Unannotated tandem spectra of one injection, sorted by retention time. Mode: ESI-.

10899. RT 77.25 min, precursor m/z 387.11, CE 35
strong (>30%): 341.04
medium (5-30%): 328.30 368.46 369.39 371.32
weak (<5%): 191.02 221.03 262.75 285.38 287.58 298.98 325.35 343.30 351.12

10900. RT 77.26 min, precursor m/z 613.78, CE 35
strong (>30%): 401.15 470.40 509.47 525.67 568.73 596.52
medium (5-30%): 419.52 435.11 493.66 517.45 554.33 556.65 579.20 586.23

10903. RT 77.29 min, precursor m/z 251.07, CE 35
strong (>30%): 207.12 222.80 233.08 251.17
medium (5-30%): 112.87 161.15 178.87 183.20 188.89 195.17 208.07 209.24 221.03 235.16

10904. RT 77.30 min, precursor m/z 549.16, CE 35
strong (>30%): 503.24
medium (5-30%): 303.02 305.11 505.33 511.84 529.34 530.89
weak (<5%): 266.29 383.49 441.08 483.03 494.89 513.15 532.46

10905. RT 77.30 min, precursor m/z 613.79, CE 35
strong (>30%): 256.32 269.16 314.33 353.20 408.38 440.55 452.76 553.25 567.27 569.21
medium (5-30%): 238.07 254.06 478.23 506.21

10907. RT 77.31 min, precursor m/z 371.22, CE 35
strong (>30%): 325.12 353.31
medium (5-30%): 323.16 324.44 327.12 355.21
weak (<5%): 116.90 131.16 273.29 301.28 309.26 335.46 337.41 341.12

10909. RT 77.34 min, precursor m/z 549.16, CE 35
strong (>30%): 503.31
medium (5-30%): 287.50 329.45 361.31 405.46 458.58 463.19 487.24 488.07 505.42
weak (<5%): 205.04 253.19 513.16 530.60

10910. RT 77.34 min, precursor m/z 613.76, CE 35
strong (>30%): 351.01 570.59 598.87
medium (5-30%): 264.05 328.30 340.83 385.17 395.27 423.37 442.19 505.09 537.38 541.45 582.52

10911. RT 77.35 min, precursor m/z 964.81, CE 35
strong (>30%): 468.14 477.27 556.48 698.13 929.60

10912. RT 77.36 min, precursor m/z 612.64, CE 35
strong (>30%): 270.48 310.72 395.38 410.61 414.08 467.55 491.12 532.50 541.04 565.98 569.40 594.35 595.21
medium (5-30%): 460.37

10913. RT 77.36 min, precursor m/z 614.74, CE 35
strong (>30%): 227.24 438.93 539.38 570.57 572.16 596.51
medium (5-30%): 295.32 307.62 385.86 427.26 507.16 578.12 582.46 597.57

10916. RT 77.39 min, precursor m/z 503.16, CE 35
strong (>30%): 161.04 178.96 221.02 280.58 323.10 341.14 413.55 457.25 459.26 484.57 485.33
medium (5-30%): 411.66 435.26 474.39

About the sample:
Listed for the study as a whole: food metagenome, blank sample
Acquired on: LTQ-FT (Thermo Fisher Scientific)
This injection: food: Honey; organism: food metagenome
Data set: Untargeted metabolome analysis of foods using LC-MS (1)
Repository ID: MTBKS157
